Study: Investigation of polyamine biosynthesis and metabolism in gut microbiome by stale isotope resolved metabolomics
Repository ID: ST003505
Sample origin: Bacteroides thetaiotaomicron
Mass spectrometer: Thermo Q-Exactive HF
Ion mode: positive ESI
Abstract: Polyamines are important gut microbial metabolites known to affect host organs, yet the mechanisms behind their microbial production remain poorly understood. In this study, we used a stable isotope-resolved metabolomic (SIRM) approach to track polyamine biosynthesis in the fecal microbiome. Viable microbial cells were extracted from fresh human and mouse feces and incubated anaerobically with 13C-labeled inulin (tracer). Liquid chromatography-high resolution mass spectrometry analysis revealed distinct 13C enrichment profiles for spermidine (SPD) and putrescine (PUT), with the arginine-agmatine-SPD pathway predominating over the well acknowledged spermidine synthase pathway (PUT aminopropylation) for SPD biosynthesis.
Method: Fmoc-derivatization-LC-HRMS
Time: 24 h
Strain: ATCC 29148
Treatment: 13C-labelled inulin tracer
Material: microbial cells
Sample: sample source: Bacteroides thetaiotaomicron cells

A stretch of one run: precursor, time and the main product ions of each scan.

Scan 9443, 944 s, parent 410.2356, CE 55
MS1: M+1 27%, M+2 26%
72.9378/10000
89.9643/7710
90.9484/5713
113.9642/4587
116.9722/4849
126.1281/4429
130.9999/4258
173.9848/5229
174.9902/7896
208.2640/5820

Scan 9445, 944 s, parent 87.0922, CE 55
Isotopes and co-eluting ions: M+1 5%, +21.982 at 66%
53.0502/382
59.0613/569
61.0543/480
61.0641/516
61.0752/516
65.9434/426
70.0659/6855
87.0924/10000

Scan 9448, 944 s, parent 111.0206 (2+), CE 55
68.0503/3930
68.6828/1574
69.0456/4143
70.0660/10000
83.0610/2333
87.0049/1460
88.0049/4669
94.0657/1424
97.0100/3146
115.9645/4401

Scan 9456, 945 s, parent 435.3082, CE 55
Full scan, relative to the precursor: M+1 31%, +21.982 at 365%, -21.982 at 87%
52.9063/3860
69.0708/3723
74.0689/3699
97.0040/4021
290.1820/4854
299.1214/3899
304.8735/10000
387.6901/4072
430.4297/4041

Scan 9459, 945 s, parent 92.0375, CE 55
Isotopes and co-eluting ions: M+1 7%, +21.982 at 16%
52.0191/10000
59.9310/3555
65.0392/1626
71.9733/1234
89.0025/5645

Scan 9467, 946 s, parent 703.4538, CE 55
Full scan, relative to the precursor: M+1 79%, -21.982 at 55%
71.0329/4287
74.0494/3943
91.0580/10000
143.9618/3958
179.0854/6455
225.0430/6470
227.0228/4500
303.3531/4290
304.8672/8896
391.7175/4202

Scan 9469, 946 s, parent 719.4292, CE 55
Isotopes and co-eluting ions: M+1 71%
57.9390/4077
60.8894/5239
98.0140/4690
156.9565/4458
178.0774/7031
179.0857/10000
359.3890/5439
375.8507/5122
428.1013/6035
526.6741/5430

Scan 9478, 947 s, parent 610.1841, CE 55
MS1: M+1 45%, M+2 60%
73.0475/3074
91.0580/10000
149.0451/1813
167.0556/2629
266.9987/1605
268.9781/2808
283.0304/1698
285.0103/3672
344.9758/1317
402.9640/1284

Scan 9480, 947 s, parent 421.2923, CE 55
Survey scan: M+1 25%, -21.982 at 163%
57.0708/6860
120.0812/7075
199.2307/6470
228.9538/7246
304.8721/10000

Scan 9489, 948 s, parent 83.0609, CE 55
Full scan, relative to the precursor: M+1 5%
56.0503/10000
83.0610/5503

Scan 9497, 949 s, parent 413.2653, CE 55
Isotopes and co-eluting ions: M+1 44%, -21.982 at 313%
57.0343/2427
65.0429/1104
69.0707/1559
81.0707/2473
174.9903/1160
202.1240/10000
203.7729/1117
204.1638/1125
279.0546/1213
304.8802/4529

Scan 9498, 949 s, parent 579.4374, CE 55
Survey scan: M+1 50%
71.0086/9038
91.0579/9600
179.0858/10000
274.0300/7432
279.7213/8823
292.8897/7534
373.3954/7710
399.7910/7681
527.8704/7383
550.6365/8462

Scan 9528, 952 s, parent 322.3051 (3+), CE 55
69.6333/2605
88.2902/2566
203.6072/10000
304.8713/8916
308.2683/4050
336.2990/3044
363.8271/2634
364.3318/4612
377.3389/3948
567.1351/3157

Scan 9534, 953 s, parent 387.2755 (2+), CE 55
57.0707/10000
71.0864/6509
81.0706/4114
95.0861/7305
161.8179/2920
164.9846/6201
166.9853/7461
174.9901/4016
189.0057/3120
208.4492/5059

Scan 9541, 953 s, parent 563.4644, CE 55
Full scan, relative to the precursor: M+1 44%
102.0231/3416
107.0495/10000
179.0856/5396
209.1169/5283
409.3099/3179
483.2692/2900

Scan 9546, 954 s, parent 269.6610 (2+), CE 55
57.0708/8477
115.9647/5366
116.9720/4956
139.0030/5986
149.9461/4038
157.9749/4819
158.9826/8042
166.9852/8726
304.8626/10000
304.8839/6880

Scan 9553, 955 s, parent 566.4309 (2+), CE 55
85.1019/2061
95.0862/3425
164.9848/2051
166.9849/3838
174.9904/2391
208.9958/2423
282.2795/10000
283.2834/2155
310.3105/8726
311.3140/3079

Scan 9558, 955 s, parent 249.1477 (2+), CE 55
57.0707/2534
67.0550/6885
81.0706/7397
95.0861/10000
109.1016/3406
161.0962/4087
164.9847/2375
166.9850/2144
203.1099/7012
304.8716/4062

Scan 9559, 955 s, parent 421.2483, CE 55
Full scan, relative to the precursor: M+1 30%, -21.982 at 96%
120.0812/10000
215.1833/7373
229.1697/6309
240.7829/6157
273.9056/7339
360.8310/7285

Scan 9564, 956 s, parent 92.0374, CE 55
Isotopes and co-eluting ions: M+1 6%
52.0190/10000
59.9311/2502
65.0394/3176
81.0024/1520
89.0026/5312

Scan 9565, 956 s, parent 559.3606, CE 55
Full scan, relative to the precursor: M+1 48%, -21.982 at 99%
57.0707/10000
81.0706/6045
83.0863/4197
93.0702/4807
95.0862/6899
179.0854/4810
211.9704/5264
224.1583/3906
300.0772/4214
556.2113/4119

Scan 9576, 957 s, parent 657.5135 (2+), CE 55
95.0861/10000
109.1016/6108
146.9740/6812
164.9846/5684
166.9846/6758
174.9900/8081
189.0056/7720
208.4482/4548
295.1354/4385
315.1603/4119

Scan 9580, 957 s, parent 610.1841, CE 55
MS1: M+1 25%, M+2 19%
73.0475/3257
91.0580/10000
114.0737/2363
149.0451/1984
167.0555/3499
268.9781/3726
283.0299/1512
285.0101/4268
299.0619/1992
304.8733/4258

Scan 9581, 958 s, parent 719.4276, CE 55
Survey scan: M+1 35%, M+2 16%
65.9183/3096
118.9699/2808
120.9401/2810
179.0853/3101
204.0359/8105
204.0474/5640
260.0438/2795
304.8748/10000
423.5162/2788
560.2421/3574

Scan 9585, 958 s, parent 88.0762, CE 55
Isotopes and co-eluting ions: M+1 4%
56.0503/64
58.0659/52
70.0659/699
88.0763/10000

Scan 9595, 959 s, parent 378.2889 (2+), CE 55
56.9657/3689
57.0708/5220
74.2480/2786
112.0285/2866
131.0018/4690
149.0125/5029
167.0235/3733
341.2366/10000
359.2501/3247
463.2815/2705

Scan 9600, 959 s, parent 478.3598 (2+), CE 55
67.0551/9092
71.0863/9272
81.0705/10000
95.0860/9805
109.1018/5405
131.0001/5679
146.9741/8477
164.9846/6494
189.0058/6958
209.2699/6865

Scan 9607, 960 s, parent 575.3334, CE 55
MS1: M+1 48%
55.0550/8320
61.0296/7319
61.0461/7070
69.0706/6880
81.0706/10000
112.9872/4946
179.0856/9683
303.2813/5127
304.8739/7344
340.8786/5430

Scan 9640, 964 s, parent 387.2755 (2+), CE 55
57.0707/10000
67.0550/3694
71.0863/5830
81.0706/4221
85.1018/3391
95.0861/6211
164.9847/9790
166.9851/7842
174.9904/3313
203.3923/3313

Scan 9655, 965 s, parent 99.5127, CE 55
56.0503/1526
57.9356/870
58.0296/10000
65.9883/573
69.0343/4731
70.0658/443
72.0815/633
82.0658/3105

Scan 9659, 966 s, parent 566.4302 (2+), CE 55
81.0706/5811
95.0861/10000
164.9848/9482
166.9851/8652
174.9902/5684
189.0059/5972
208.9956/7090
282.2795/6099
310.3109/5581
357.2097/4756

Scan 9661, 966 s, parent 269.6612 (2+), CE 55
57.0707/10000
71.0863/5234
95.0861/6504
116.9724/4199
139.0027/6343
149.9461/4336
157.9753/5352
158.9825/4443
166.9851/5215
190.0005/4463

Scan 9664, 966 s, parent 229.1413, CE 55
95.0861/6465
110.0718/7271
120.0561/6816
122.0714/6431
134.0714/9541
146.0717/6499
147.0664/7866
161.0827/9121
187.0979/10000
188.0940/8164

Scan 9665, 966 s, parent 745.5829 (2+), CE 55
164.9848/6528
166.9851/6382
174.9903/4656
178.0781/4268
179.0857/10000
189.0058/4866
195.0686/4326
207.7226/6099
208.9957/8203
433.2455/6738

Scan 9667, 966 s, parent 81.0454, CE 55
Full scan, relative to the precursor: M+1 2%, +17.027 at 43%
54.0347/10000
67.0425/419
79.0550/468
81.0454/6504

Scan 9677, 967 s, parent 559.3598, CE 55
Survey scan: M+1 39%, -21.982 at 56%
57.0708/8955
67.0551/5439
69.0707/6133
71.0863/5688
81.0705/7207
85.1020/5049
95.0861/10000
207.0857/4895
207.0953/4719
304.8662/4690

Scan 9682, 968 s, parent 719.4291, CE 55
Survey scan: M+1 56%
65.9303/3513
65.9930/3333
66.0784/3184
179.0859/5732
203.9080/3132
304.8660/10000
357.7060/3496
448.5125/3228
700.3409/3418
700.4155/3284

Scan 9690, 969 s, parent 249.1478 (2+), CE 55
57.0708/1941
67.0550/6445
81.0705/6553
95.0861/10000
109.1017/3103
161.0960/1437
164.9846/1884
166.9850/2026
204.9197/2786
304.8704/2798

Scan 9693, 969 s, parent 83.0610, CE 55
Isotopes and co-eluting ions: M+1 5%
56.0503/10000
83.0610/5991

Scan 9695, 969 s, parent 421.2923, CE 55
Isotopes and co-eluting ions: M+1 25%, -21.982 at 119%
120.0810/10000
152.0280/4707
179.0316/4683
207.1981/6528
207.2074/4539
250.2793/5527
251.8819/4604
279.7338/4568
304.8720/9844
317.2931/4529

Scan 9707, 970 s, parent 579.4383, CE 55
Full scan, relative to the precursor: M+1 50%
58.0355/3235
62.9074/2832
115.8391/2810
119.0679/3237
120.0875/2776
179.0858/3630
236.1775/3088
304.8815/10000
344.2689/3430
561.9944/3206

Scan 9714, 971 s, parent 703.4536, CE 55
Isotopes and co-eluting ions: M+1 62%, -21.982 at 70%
73.0475/3882
91.0579/10000
114.0738/2067
167.0555/1780
225.0430/6660
268.9788/1776
283.0305/1785
285.0094/2200
299.0618/1877
304.8672/2024

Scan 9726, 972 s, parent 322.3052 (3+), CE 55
71.1086/4453
81.0706/4441
118.2689/4500
208.4482/5498
208.4578/6104
299.0620/5200
336.2993/10000
370.4413/4238
392.8631/5835
602.5507/4270

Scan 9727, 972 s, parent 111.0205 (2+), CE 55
68.0502/3600
69.0454/2823
70.0659/10000
83.0610/1553
85.0766/1101
88.0047/2287
94.0655/1120
97.0100/2136
115.9644/1468
211.9591/982

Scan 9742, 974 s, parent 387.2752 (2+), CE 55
57.0707/10000
71.0862/6494
81.0705/4011
95.0861/6182
164.9846/7871
166.9852/7231
174.9900/4631
189.0055/3850
203.6018/3586
304.8781/3948

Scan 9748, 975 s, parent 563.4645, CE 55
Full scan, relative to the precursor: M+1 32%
57.0707/5703
69.0707/3071
70.9959/4949
107.0497/5176
128.0645/2935
179.0857/7026
251.0473/4443
290.2666/3000
304.8663/10000
528.4743/2910

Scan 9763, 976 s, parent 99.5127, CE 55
56.0503/1411
57.0455/422
57.9356/1152
58.0296/10000
58.0659/542
69.0342/5342
71.0499/933
72.0814/420
82.0658/2014

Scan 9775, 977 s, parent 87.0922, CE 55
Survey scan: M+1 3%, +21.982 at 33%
61.0507/469
65.9739/408
68.9716/365
70.0658/7188
87.0922/10000

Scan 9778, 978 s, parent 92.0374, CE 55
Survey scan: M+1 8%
52.0190/9778
52.9435/1462
59.9311/5088
65.0394/2866
65.9023/1404
89.0025/10000

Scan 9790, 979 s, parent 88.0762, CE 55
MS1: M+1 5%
65.9916/51
66.0732/62
70.0659/446
88.0763/10000

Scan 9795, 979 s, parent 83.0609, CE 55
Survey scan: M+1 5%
56.0503/10000
83.0610/6338

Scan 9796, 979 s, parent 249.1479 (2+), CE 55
67.0550/7627
69.0707/1819
81.0706/6890
93.0704/2959
95.0861/10000
109.1014/3679
121.1017/1879
206.0025/1852
304.8604/1499
304.8775/2678

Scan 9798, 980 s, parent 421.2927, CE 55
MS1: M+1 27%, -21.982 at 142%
71.0329/1729
71.0758/1708
73.9686/1625
110.8876/1730
120.0811/9307
210.0644/2013
273.7943/1737
304.8701/10000
331.4020/1918
375.8826/1827

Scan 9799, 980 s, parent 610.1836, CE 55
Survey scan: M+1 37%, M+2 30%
73.0475/3325
91.0579/10000
114.0737/2416
149.0449/2035
167.0558/3223
268.9789/3481
283.0306/1949
285.0099/3196
299.0618/1749
402.9646/1488

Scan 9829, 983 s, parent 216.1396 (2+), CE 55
95.0610/5894
133.0759/6079
134.0714/8071
135.0668/5732
138.9942/6030
148.0873/6294
161.0820/5288
174.0775/6030
175.0978/10000
176.1055/6323

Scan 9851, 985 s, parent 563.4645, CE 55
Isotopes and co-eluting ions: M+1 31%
55.0551/4934
71.0584/3423
107.0497/8179
111.0443/3447
178.0775/4622
179.0856/10000
206.9900/3623
209.1172/3596
441.3464/3828
540.4892/3623

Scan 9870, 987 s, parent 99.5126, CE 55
56.0503/1732
57.9356/502
58.0296/10000
58.0660/707
69.0343/4785
71.0500/409
72.0815/691
82.0658/2402

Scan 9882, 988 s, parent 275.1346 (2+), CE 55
57.0707/3386
70.9929/2001
93.0704/1832
138.1553/1870
165.0702/4761
179.0852/2128
212.2376/10000
230.2473/1797
241.0162/2446
409.9068/1948

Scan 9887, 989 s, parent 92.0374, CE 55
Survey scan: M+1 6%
52.0191/10000
59.9311/2118
69.0731/1149
70.9184/1565
70.9690/1147
71.0713/1327
75.0436/1182
77.0161/1109
88.0261/1011
89.0026/5312

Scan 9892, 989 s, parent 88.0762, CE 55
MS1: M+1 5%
66.0495/72
66.0570/63
70.0659/507
88.0763/10000

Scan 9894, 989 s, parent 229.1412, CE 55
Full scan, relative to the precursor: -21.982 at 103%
57.0708/8501
67.0551/8154
95.0859/6357
148.0871/6289
156.9300/6167
161.0819/8809
187.0973/6377
209.1791/10000
212.2368/6807
226.8136/6182

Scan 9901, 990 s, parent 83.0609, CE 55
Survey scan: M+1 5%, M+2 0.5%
56.0503/10000
83.0610/8052

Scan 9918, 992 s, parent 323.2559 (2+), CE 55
57.0707/2429
69.0706/1566
81.0705/2205
95.0860/1960
133.0349/1888
281.1964/1829
299.2061/1324
301.2223/1943
319.2331/10000
320.2351/2158

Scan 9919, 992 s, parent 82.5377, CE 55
56.0503/10000

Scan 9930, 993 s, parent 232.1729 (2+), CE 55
57.0707/4656
70.9965/2764
71.0300/2708
81.0706/2803
103.0246/4739
122.0718/4302
133.0349/10000
151.0455/3237
156.0507/4917
208.9947/3982

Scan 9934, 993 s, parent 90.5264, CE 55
57.9357/3599
65.0394/1451
72.0816/1628
72.9379/2571
87.0046/3037
88.0049/10000
89.0026/1714

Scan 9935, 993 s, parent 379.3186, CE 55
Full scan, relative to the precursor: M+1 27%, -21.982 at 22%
57.0706/3921
77.0090/3855
87.0991/3730
104.9678/3711
119.0194/7134
208.0201/5791
261.2354/4165
304.8726/4819
319.2330/9824
333.2491/10000

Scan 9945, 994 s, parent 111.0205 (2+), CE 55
68.0502/2736
69.0454/2243
70.0658/10000
88.0048/3090
93.0452/1511
94.0658/1232
97.0101/2176
100.0247/1168
105.0037/2283
115.9643/1916

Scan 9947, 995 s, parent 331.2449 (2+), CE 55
56.9656/3813
57.0708/3337
71.0864/2098
81.0706/2372
95.0861/2605
149.0119/2395
206.2601/3408
299.1891/10000
304.8765/2532
317.2010/8711

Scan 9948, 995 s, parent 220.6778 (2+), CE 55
55.0551/5381
67.0550/10000
69.0706/3091
81.0705/9424
95.0861/6714
137.5968/2690
174.0249/4719
197.0410/2455
242.1600/2386
256.1759/2480

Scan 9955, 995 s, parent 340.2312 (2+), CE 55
55.0550/3578
57.0707/10000
67.0549/3598
69.0707/5002
71.0862/7555
81.0706/3463
83.0861/4326
88.0762/6616
95.0859/4277
102.0917/4400

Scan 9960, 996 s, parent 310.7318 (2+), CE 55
55.0551/4888
56.9656/5371
57.0707/7861
69.0707/6558
72.0451/9814
179.0857/7344
202.1415/10000
299.1895/9043
304.8622/4824
317.2006/8716

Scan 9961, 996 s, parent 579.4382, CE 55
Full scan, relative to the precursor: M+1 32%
84.9600/7329
165.8756/6440
179.0854/10000
283.0585/6416
304.8665/8379
304.8859/6846
311.8063/7549
360.1879/7129
410.8404/6841
549.9819/7769

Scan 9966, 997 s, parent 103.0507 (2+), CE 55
56.9657/2579
58.0660/2960
59.0612/5501
62.9299/10000
74.0608/1860
74.0973/5697
98.0607/1111
100.0506/2446
121.9665/2045
203.3927/4104

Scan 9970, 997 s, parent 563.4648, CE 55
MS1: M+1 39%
107.0500/3037
160.1470/2612
178.0779/5542
179.0858/10000
183.9669/2681
241.1548/2749
247.2326/2612
304.8679/3245
353.0520/2729
402.8375/2737

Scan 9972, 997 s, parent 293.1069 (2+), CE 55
178.0778/8516
179.0859/10000
180.0891/1505
183.0446/1338
185.0600/1019
203.0706/5747
206.0468/941
221.0809/1603
229.0501/1174
273.0424/1000

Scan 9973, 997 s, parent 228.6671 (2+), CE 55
56.9656/3059
67.0551/2312
81.0705/1849
156.5964/1666
187.6403/4250
196.6456/10000
197.1473/2803
205.6507/4468
208.1536/4634
217.1587/2106

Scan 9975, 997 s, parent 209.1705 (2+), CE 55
56.9656/2539
117.9599/10000
118.9677/3445
135.9703/2883
153.0701/1432
158.0664/3286
176.0769/1664
181.0651/4360
186.0613/1131
304.8713/2776

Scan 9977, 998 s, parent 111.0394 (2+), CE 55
69.0455/1976
70.0659/10000
83.0611/1957
86.9933/2534
88.0049/4279
97.0102/3938
100.0250/1985
105.0038/4172
115.9645/3469
206.6409/2015

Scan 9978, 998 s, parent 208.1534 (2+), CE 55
56.9656/2781
67.0549/1876
115.9645/2333
117.9599/10000
118.9677/3049
135.9704/2590
158.0662/2113
181.0649/4221
196.6456/1904
208.1537/1644

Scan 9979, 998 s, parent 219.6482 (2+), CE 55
56.9656/9312
67.0550/3274
81.0705/4000
84.9603/3386
149.0124/8056
174.0251/4172
178.0780/4572
179.0859/8004
192.0337/8016
203.1435/10000

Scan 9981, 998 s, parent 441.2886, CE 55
56.9657/1622
84.9603/6035
98.9759/6182
102.9708/1558
116.9863/10000
120.9813/956
134.9967/9922
140.0021/1249
153.0075/1086
158.0133/2341

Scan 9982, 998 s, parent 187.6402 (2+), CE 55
88.0222/1991
116.9521/1764
118.0353/10000
118.9677/7095
119.9755/3667
128.0196/2372
136.0457/4563
141.0511/1952
141.9837/1509
146.0300/7256

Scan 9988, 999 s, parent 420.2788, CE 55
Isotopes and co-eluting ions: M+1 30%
56.9656/2483
84.9603/8091
146.0126/2385
294.1747/1844
372.2584/2043
374.2729/5645
388.2520/1934
390.2689/3884
392.2832/10000
393.2866/1588

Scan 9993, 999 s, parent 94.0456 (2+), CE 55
71.0299/10000
71.4424/1088
71.5316/1112
71.5504/1038
77.7186/1158
80.0350/2186
82.5377/2028
84.6914/1189
143.8197/1063
160.1384/1052

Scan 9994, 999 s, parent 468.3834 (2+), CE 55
68.3544/2246
69.0705/2393
74.2198/2048
81.0706/2467
95.0859/2495
179.0855/2073
208.2849/2126
208.2947/2390
299.1899/7676
317.2007/10000

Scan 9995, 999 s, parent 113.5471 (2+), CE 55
69.0707/3938
70.0659/3167
71.9410/4890
71.9527/4599
72.0816/3340
72.9379/10000
79.0549/5763
90.9484/5031
96.0814/3308
203.3373/3794

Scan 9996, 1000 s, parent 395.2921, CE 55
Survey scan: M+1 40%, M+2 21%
56.9656/2402
84.9603/1917
98.9759/5400
116.9863/8418
134.9967/10000
140.0019/1364
153.0072/928
158.0126/1787
299.1895/1178
304.8750/1108

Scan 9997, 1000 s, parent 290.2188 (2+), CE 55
56.9657/10000
57.0708/4702
81.0706/4556
84.9604/6055
149.0490/4709
175.0645/5571
238.9384/4763
256.9493/5479
299.1895/8853
317.2007/8511

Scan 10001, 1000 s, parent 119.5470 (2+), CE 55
59.0614/1193
59.0693/1183
60.0771/2092
71.1972/1113
71.3680/1116
74.3384/1188
88.4671/1223
91.0549/10000
93.0454/1731
204.8765/4355

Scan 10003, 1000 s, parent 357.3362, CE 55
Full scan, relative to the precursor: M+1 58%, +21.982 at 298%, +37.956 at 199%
56.9656/10000
57.0708/2964
67.0550/2688
84.9604/6445
158.9280/2527
176.9385/4614
178.0781/9375
179.0857/5938
197.0130/2551
204.9335/2756

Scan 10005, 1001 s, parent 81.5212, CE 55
56.9656/10000
71.0299/497
79.0185/715

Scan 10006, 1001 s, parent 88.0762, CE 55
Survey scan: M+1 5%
60.9585/85
70.0659/307
70.9424/52
88.0763/10000

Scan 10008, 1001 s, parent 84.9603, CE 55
56.9656/9097
71.9526/2554
84.9604/10000

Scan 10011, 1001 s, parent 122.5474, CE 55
60.9799/1058
65.8828/999
65.9624/983
65.9652/1240
79.9888/1085
82.0144/1277
100.0248/10000
118.0353/4082

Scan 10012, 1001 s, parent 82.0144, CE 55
56.0504/506
56.9656/10000
71.0298/437
79.0186/414

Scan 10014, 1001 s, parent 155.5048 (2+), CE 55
56.9656/1987
72.0815/1405
72.9378/9243
73.0767/1012
90.9483/4495
98.0717/1388
113.9640/10000
114.1030/2297
131.9746/3521
131.9969/1080

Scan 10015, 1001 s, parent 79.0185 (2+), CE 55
56.7878/1511
56.9657/10000
57.1375/1472
61.1532/1630
61.2466/1623
61.7584/1527
67.5106/1726
71.5066/1666
76.5158/2457
80.9089/1492

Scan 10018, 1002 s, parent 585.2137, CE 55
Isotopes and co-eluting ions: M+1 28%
58.0864/4700
60.9694/4854
84.9602/10000
158.9275/7231
176.9388/9521
178.0781/5981
195.0728/4368
232.9283/7993
304.8784/7559
487.1618/4890

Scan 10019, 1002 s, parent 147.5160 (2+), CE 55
64.9280/6191
88.9531/2488
105.9542/1350
106.9636/536
123.9646/10000
124.9683/420

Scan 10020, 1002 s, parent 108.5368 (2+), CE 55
67.0550/3440
67.9356/5551
68.0503/4086
71.1585/2763
72.4745/2913
81.0453/4149
93.0578/9028
105.0038/3296
153.0835/2840
205.1878/10000

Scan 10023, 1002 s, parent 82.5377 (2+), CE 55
56.0503/4917
56.9656/10000
58.5055/889
67.5107/1436
71.0299/1284
76.5159/1614
80.0350/822
82.5378/675
88.0237/594
106.9782/551

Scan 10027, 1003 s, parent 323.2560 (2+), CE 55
57.0707/1941
84.9604/1561
95.0860/1302
133.0348/2412
179.0857/2400
281.1966/1409
299.2068/1464
301.2223/2206
319.2330/10000
320.2352/2286

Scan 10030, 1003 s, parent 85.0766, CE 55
56.9656/10000
71.9526/2750
85.0767/541

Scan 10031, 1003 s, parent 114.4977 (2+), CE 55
56.9657/2052
69.0707/1101
72.0816/1897
72.9379/10000
73.0769/747
79.0550/1671
90.9484/4173
92.5628/700
96.0814/1253
131.9744/927

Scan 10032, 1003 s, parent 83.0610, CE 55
52.0654/793
56.0503/8955
56.9656/1655
57.9036/730
58.9615/1082
60.9586/978
65.9795/753
71.0298/3188
83.0611/10000

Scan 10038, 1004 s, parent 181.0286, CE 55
56.9656/951
57.9357/549
98.9759/1637
116.9723/1851
116.9863/1824
134.9967/1783
152.0623/4667
153.0701/10000
154.0733/555
179.0811/2303

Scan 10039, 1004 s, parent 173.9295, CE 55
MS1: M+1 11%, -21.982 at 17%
82.0145/1089
82.9289/1166
100.0249/8110
104.9083/4128
118.0353/1783
123.0406/1486
123.9551/1671
132.9030/10000
150.9135/1191
150.9658/1175

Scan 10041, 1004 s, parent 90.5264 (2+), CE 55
56.9656/10000
65.7633/6631
68.2454/6929
68.3485/6504
71.2824/6558
71.7147/7002
72.1670/7012
80.7925/6494
88.0243/7329
164.2394/7036

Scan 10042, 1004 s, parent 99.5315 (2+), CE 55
55.9133/3890
56.9656/6271
58.0297/10000
65.8953/5310
74.3899/4723
74.3925/3974
74.4847/3890
81.0022/4391
122.2991/5251
152.0288/3917

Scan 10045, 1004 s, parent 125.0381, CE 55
56.9656/1157
84.9603/10000
102.9707/1292

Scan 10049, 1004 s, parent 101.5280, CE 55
65.9386/10000
65.9995/7570
66.0286/7993
66.0425/9305
71.9660/9101
73.9000/7804

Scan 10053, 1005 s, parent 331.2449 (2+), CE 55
56.9656/4062
57.0707/2949
71.0862/1630
81.0705/1934
95.0860/2152
149.0123/2405
281.1788/1643
299.1895/10000
317.1999/8594
322.2054/1387

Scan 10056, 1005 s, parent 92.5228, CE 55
50.0344/3215
52.0190/10000
71.0947/2773
89.0025/5049
91.0017/8228

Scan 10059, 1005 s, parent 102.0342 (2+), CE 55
66.0946/2323
66.1417/2686
71.4635/2917
74.4931/2483
75.5989/2159
76.6403/2178
91.0427/2532
179.2895/1980
183.6238/2010
203.8112/10000

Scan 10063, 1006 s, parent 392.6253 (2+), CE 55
57.0708/3120
81.0705/2075
84.9604/3923
132.9030/4294
145.0495/2133
147.1170/4062
149.0234/2920
178.0779/5376
179.0860/10000
305.0461/6021

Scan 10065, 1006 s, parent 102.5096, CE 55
50.9966/3628
56.9657/10000
63.3429/4861
64.1709/3821
65.7862/5098
65.8747/5083
68.4179/4172
68.4805/5020
97.0083/7334
98.4686/5015

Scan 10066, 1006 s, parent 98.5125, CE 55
56.9656/10000
